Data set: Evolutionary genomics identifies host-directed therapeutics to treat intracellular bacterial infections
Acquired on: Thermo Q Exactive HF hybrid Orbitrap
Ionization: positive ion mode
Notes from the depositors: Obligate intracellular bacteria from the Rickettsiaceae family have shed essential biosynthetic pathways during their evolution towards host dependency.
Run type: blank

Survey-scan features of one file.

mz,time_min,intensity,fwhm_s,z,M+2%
89.940,1.14,1.8e5,7,-,-
87.044,1.14,1.6e5,4,-,-
189.982,1.14,1.4e5,2,-,-
89.060,1.14,6.8e5,2,-,-
97.065,1.14,6.1e5,8,-,-
237.133,1.14,5.4e5,2,-,-
100.932,1.14,4.8e5,13,-,-
196.118,1.14,4.7e5,2,-,-
288.253,1.14,4.3e5,2,-,-
656.399,1.14,3.2e5,2,-,-
241.143,1.14,2.8e5,3,-,-
228.069,1.14,2.3e5,13,-,-
94.065,1.14,2.2e5,7,-,-
88.051,1.14,1.9e5,2,-,-
461.363,1.15,1.1e6,2,2,-
199.169,1.15,1.0e6,3,-,-
529.332,1.15,7.2e5,2,-,-
112.519,1.15,2.9e5,6,-,-
318.191,1.15,2.9e5,6,-,-
242.175,1.15,2.6e5,4,-,-
337.120,1.15,1.8e5,2,-,-
272.902,1.15,1.6e5,3,-,-
240.144,1.16,1.2e6,2,-,-
290.160,1.16,1.1e6,3,-,-
254.160,1.16,1.0e6,2,-,-
186.149,1.16,9.6e5,2,-,-
336.201,1.16,7.5e5,3,-,-
223.118,1.16,7.3e5,2,-,-
196.155,1.16,6.2e5,2,-,-
109.101,1.16,4.7e5,3,-,-
155.107,1.16,4.4e5,7,-,-
280.076,1.16,3.7e5,2,-,-
292.175,1.16,3.1e5,5,-,-
201.112,1.16,3.1e5,2,-,-
243.195,1.16,2.5e5,2,-,-
331.002,1.16,1.9e5,13,-,-
115.979,1.16,1.6e5,4,-,-
551.755,1.16,1.6e5,3,-,-
119.142,1.16,6.1e5,2,-,-
447.348,1.16,5.0e5,2,2,-
214.101,1.16,4.3e5,2,-,-
223.154,1.17,9.8e5,2,-,-
551.345,1.17,9.8e5,2,2,-
298.186,1.17,4.0e5,2,-,-
700.426,1.17,3.9e5,2,-,-
90.008,1.17,2.8e5,6,-,-
140.985,1.17,1.8e5,13,-,-
459.858,1.17,1.6e5,7,-,-
240.180,1.18,7.2e5,2,-,-
295.211,1.18,5.0e5,3,-,-
312.238,1.18,4.8e5,2,-,-
141.953,1.18,4.7e5,6,-,-
239.149,1.18,2.2e5,6,-,-
164.136,1.18,2.0e5,3,-,-
477.301,1.18,1.2e6,3,2,-
416.267,1.18,1.0e6,2,1,-
261.072,1.18,5.7e5,2,-,-
336.311,1.18,4.1e5,2,-,-
226.216,1.18,2.4e5,18,-,-
114.017,1.18,2.4e5,4,-,-
555.753,1.18,2.3e5,2,-,-
399.792,1.18,1.9e5,8,-,-
219.174,1.18,1.8e5,3,-,-
171.959,1.18,1.4e5,6,-,-
573.358,1.19,9.9e5,2,2,-
139.999,1.19,8.3e5,13,-,-
182.022,1.19,7.8e5,20,-,-
204.123,1.19,2.4e5,5,-,-
244.191,1.19,2.0e5,3,-,-
166.999,1.19,1.9e5,2,-,-
402.845,1.19,1.5e5,2,-,-
304.175,1.20,5.6e5,3,-,-
259.016,1.20,5.6e5,2,-,-
158.117,1.20,3.7e5,3,-,-
214.144,1.20,3.0e5,6,-,-
153.011,1.20,2.2e5,4,-,-
328.197,1.20,1.2e6,2,-,-
595.371,1.20,9.9e5,2,2,-
199.188,1.20,8.9e5,367,-,-
117.091,1.20,6.5e5,2,-,-
144.138,1.20,5.4e5,2,-,-
284.207,1.20,5.3e5,2,-,-
215.125,1.20,4.7e5,2,-,-
455.345,1.20,3.4e5,2,-,-
182.970,1.20,3.4e5,6,-,-
476.846,1.20,2.9e5,12,-,-
419.316,1.20,2.8e5,5,-,-
183.683,1.20,2.1e5,3,-,-
182.291,1.20,1.7e5,4,-,-
404.815,1.20,1.6e5,7,-,-
221.994,1.20,1.5e5,6,-,-
182.998,1.21,5.1e5,9,-,-
144.989,1.21,4.7e5,12,-,-
183.030,1.21,4.6e5,8,-,-
441.329,1.21,2.9e5,2,-,-
244.867,1.21,2.0e5,5,-,-
317.890,1.21,1.8e5,5,-,-
167.107,1.21,1.8e5,4,-,-
117.102,1.21,1.8e5,4,-,-
339.929,1.21,1.7e5,10,-,-
117.028,1.21,1.4e5,4,-,-
154.097,1.22,1.1e6,2,-,-
458.322,1.22,9.3e5,2,-,-
617.384,1.22,6.1e5,2,2,-
175.535,1.22,2.4e5,6,-,-
343.924,1.22,2.2e5,13,-,-
653.679,1.22,2.2e5,4,-,-
215.164,1.22,2.0e5,2,-,-
100.012,1.22,1.8e5,6,-,-
190.967,1.22,1.4e5,8,-,-
165.112,1.22,7.1e5,2,-,-
372.222,1.22,6.6e5,2,-,-
470.350,1.22,2.6e5,2,-,-
89.008,1.22,2.6e5,12,-,-
465.724,1.22,2.5e5,4,-,-
155.990,1.22,2.1e5,12,-,-
249.169,1.22,2.1e5,2,-,-
143.107,1.22,2.0e5,4,-,-
217.180,1.23,5.8e5,6,-,-
160.133,1.23,3.2e5,2,-,-
832.504,1.23,3.0e5,2,-,-
480.335,1.24,8.3e5,2,2,-
639.398,1.24,5.1e5,2,-,-
477.186,1.24,4.9e5,2,-,-
518.213,1.24,3.6e5,3,-,-
183.001,1.24,3.2e5,5,-,-
197.048,1.24,2.9e5,9,-,-
623.117,1.24,2.5e5,2,-,-
270.079,1.24,2.0e5,2,-,-
178.990,1.24,1.5e5,5,-,-
110.518,1.24,5.9e5,5,-,-
272.222,1.24,5.6e5,2,-,-
93.074,1.24,5.3e5,197,-,-
112.520,1.24,3.5e5,5,-,-
202.180,1.24,3.4e5,2,-,-
164.136,1.24,2.2e5,8,-,-
348.201,1.24,2.2e5,2,-,-
110.041,1.24,1.6e5,4,-,-
103.075,1.24,1.4e5,2,-,-
124.039,1.24,1.4e5,3,-,-
141.927,1.24,1.1e5,7,-,-
504.320,1.25,7.0e5,2,1,-
298.222,1.25,6.5e5,2,-,-
281.196,1.25,4.6e5,3,-,-
224.988,1.25,3.9e5,2,-,-
298.186,1.25,2.1e5,2,-,-
187.126,1.25,1.5e5,9,-,-
268.175,1.26,1.1e6,2,-,-
463.171,1.26,9.6e5,3,1,-
502.348,1.26,6.3e5,2,-,-
504.197,1.26,5.3e5,3,-,-
416.249,1.26,3.3e5,2,-,-
166.086,1.26,2.3e5,5,-,-
81.053,1.26,1.6e5,6,-,-
142.988,1.26,1.2e5,7,-,-
182.976,1.26,1.2e6,17,-,-
275.982,1.26,6.2e5,2,-,-
609.100,1.26,3.9e5,3,-,-
661.410,1.26,3.1e5,2,-,-
166.999,1.26,2.3e5,6,-,-
139.985,1.26,2.0e5,7,-,-
115.979,1.26,2.0e5,3,-,-
144.963,1.26,1.7e5,7,-,-
213.148,1.26,1.7e5,4,-,-
137.000,1.27,1.2e6,26,-,-
548.346,1.27,1.1e6,2,-,-
139.998,1.27,7.3e5,2,-,-
215.979,1.27,5.4e5,3,-,-
595.086,1.27,4.3e5,2,-,-
253.164,1.27,4.1e5,2,-,-
258.206,1.27,2.2e5,2,-,-
179.110,1.27,1.9e5,2,-,-
169.086,1.27,1.8e5,2,-,-
316.797,1.27,1.5e5,4,-,-
195.138,1.27,1.2e5,3,-,-
524.361,1.28,4.4e5,3,2,-
96.961,1.28,3.5e5,4,-,-
357.930,1.28,3.5e5,2,-,-
253.027,1.28,3.4e5,2,-,-
204.098,1.28,2.1e5,7,-,-
216.159,1.28,1.8e5,3,-,-
214.077,1.29,6.2e5,12,-,-
212.000,1.29,4.2e5,2,-,-
77.039,1.29,3.5e5,5,-,-
587.366,1.29,1.2e6,3,2,-
186.112,1.29,4.6e5,2,-,-
546.374,1.29,3.3e5,2,-,-
241.180,1.29,2.0e5,2,-,-
144.950,1.29,1.6e5,5,-,-
355.933,1.29,1.6e5,5,-,-
291.999,1.30,1.3e6,2,-,-
252.973,1.30,1.1e6,2,-,-
592.372,1.30,1.1e6,2,1,-
293.999,1.30,9.1e5,2,-,-
355.876,1.30,6.2e5,3,-,-
314.217,1.30,5.6e5,2,-,-
176.092,1.30,5.4e5,2,-,-
512.416,1.30,5.0e5,2,-,-
240.180,1.30,4.8e5,2,-,-
156.986,1.30,3.8e5,2,-,-
